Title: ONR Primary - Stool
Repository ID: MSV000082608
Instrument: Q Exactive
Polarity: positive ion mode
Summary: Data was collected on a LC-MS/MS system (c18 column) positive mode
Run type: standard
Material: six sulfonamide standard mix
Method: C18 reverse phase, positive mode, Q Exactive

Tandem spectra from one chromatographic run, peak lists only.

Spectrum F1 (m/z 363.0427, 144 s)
mz[363.0428]=36;mz[353.0586]=100;mz[335.0464]=32;mz[317.0347]=4;mz[275.1173]=4;mz[226.0493]=6;mz[223.0807]=4;mz[208.0395]=18;mz[180.0454]=4;mz[84.9600]=5;mz[77.9968]=3

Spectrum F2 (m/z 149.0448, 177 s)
mz[149.0457]=88;mz[130.9667]=58;mz[130.9582]=23;mz[130.0290]=85;mz[125.9610]=51;mz[122.0192]=30;mz[121.0290]=100;mz[120.0252]=23;mz[107.9506]=45;mz[107.0006]=19;mz[97.0083]=26;mz[91.0577]=44;mz[89.9400]=32;mz[73.0472]=21

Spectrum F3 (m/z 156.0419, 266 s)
mz[156.0419]=100;mz[134.0122]=2;mz[133.9750]=3;mz[132.9766]=6;mz[131.9741]=33;mz[130.0631]=12;mz[115.9640]=16;mz[114.9655]=10;mz[113.9636]=66;mz[112.8709]=2;mz[112.0518]=2;mz[108.9580]=3;mz[97.9912]=2;mz[91.9480]=2;mz[90.9476]=22;mz[81.0280]=2;mz[74.9375]=3;mz[74.0965]=19;mz[73.9375]=4;mz[72.9373]=56;mz[66.0238]=2;mz[56.9651]=3

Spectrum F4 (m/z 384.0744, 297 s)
mz[384.0748]=100;mz[346.0967]=12;mz[328.0861]=12;mz[318.1088]=6;mz[316.0851]=13;mz[139.1625]=5

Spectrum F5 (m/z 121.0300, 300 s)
mz[121.0285]=100;mz[97.0078]=42;mz[93.0699]=11;mz[93.0448]=11;mz[78.9974]=12;mz[70.9421]=18;mz[65.0390]=18;mz[62.9294]=11

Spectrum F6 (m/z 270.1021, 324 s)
mz[270.1019]=100;mz[241.1049]=5;mz[214.1129]=8;mz[213.1100]=59;mz[212.1067]=11;mz[185.1151]=23;mz[184.1118]=6

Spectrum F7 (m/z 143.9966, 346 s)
mz[122.0190]=100;mz[121.9658]=93;mz[120.9649]=6;mz[120.0236]=17;mz[104.0085]=2;mz[103.9553]=11;mz[102.9702]=9;mz[97.0076]=12;mz[88.0231]=3;mz[84.9596]=63;mz[79.0182]=7;mz[62.9293]=17;mz[60.9580]=3

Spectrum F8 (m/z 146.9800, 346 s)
mz[146.9801]=3;mz[130.0287]=3;mz[128.9500]=2;mz[124.0148]=42;mz[123.9641]=100;mz[123.0221]=2;mz[122.0189]=2;mz[121.9658]=2;mz[105.9537]=16;mz[81.8766]=3;mz[64.9275]=19

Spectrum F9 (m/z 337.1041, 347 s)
mz[337.1032]=100;mz[182.8505]=1;mz[112.0625]=1

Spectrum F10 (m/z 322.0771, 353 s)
mz[300.0616]=12;mz[299.0608]=100;mz[283.0288]=15;mz[281.0500]=13;mz[266.9988]=2

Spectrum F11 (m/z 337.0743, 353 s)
mz[337.0743]=100;mz[330.2379]=5;mz[287.9490]=5;mz[267.1846]=5;mz[246.0440]=5;mz[62.0677]=4

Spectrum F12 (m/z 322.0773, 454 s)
mz[300.0622]=11;mz[299.0611]=100;mz[283.0301]=13;mz[281.0506]=11;mz[266.9989]=4

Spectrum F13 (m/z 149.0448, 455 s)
mz[121.0284]=100;mz[107.0856]=52;mz[105.0334]=50;mz[93.0699]=66;mz[52.9689]=44

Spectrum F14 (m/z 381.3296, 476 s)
mz[381.3288]=100;mz[145.0430]=13;mz[129.0477]=12;mz[50.9374]=4

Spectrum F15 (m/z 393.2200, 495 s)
mz[347.1864]=34;mz[330.1779]=7;mz[329.1766]=100;mz[327.1614]=8;mz[311.1670]=28;mz[309.1502]=25;mz[307.1363]=7;mz[237.0138]=6;mz[211.0594]=5;mz[98.8994]=5

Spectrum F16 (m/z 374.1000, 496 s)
mz[358.0685]=19;mz[357.0677]=23;mz[305.0205]=4;mz[301.0581]=4;mz[288.0083]=13;mz[287.0069]=49;mz[286.0099]=7;mz[285.0103]=12;mz[220.2815]=3;mz[93.0540]=20;mz[92.0568]=8;mz[91.0573]=100;mz[75.0440]=4;mz[74.0508]=3;mz[73.0470]=49

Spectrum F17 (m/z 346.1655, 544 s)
mz[346.1658]=61;mz[208.0248]=14;mz[190.8529]=4;mz[167.9935]=100;mz[137.1326]=4;mz[123.1169]=32;mz[109.1009]=21;mz[95.0854]=8;mz[83.0856]=8;mz[81.0700]=16

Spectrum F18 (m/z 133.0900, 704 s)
mz[123.9644]=70;mz[89.0597]=40;mz[89.0021]=11;mz[64.9275]=100;mz[62.9294]=10

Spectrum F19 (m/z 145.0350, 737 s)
mz[122.0191]=100;mz[121.9660]=28;mz[104.0087]=3;mz[103.9555]=3;mz[102.9701]=2;mz[97.0075]=8;mz[84.9597]=12;mz[78.9971]=2;mz[62.9294]=6
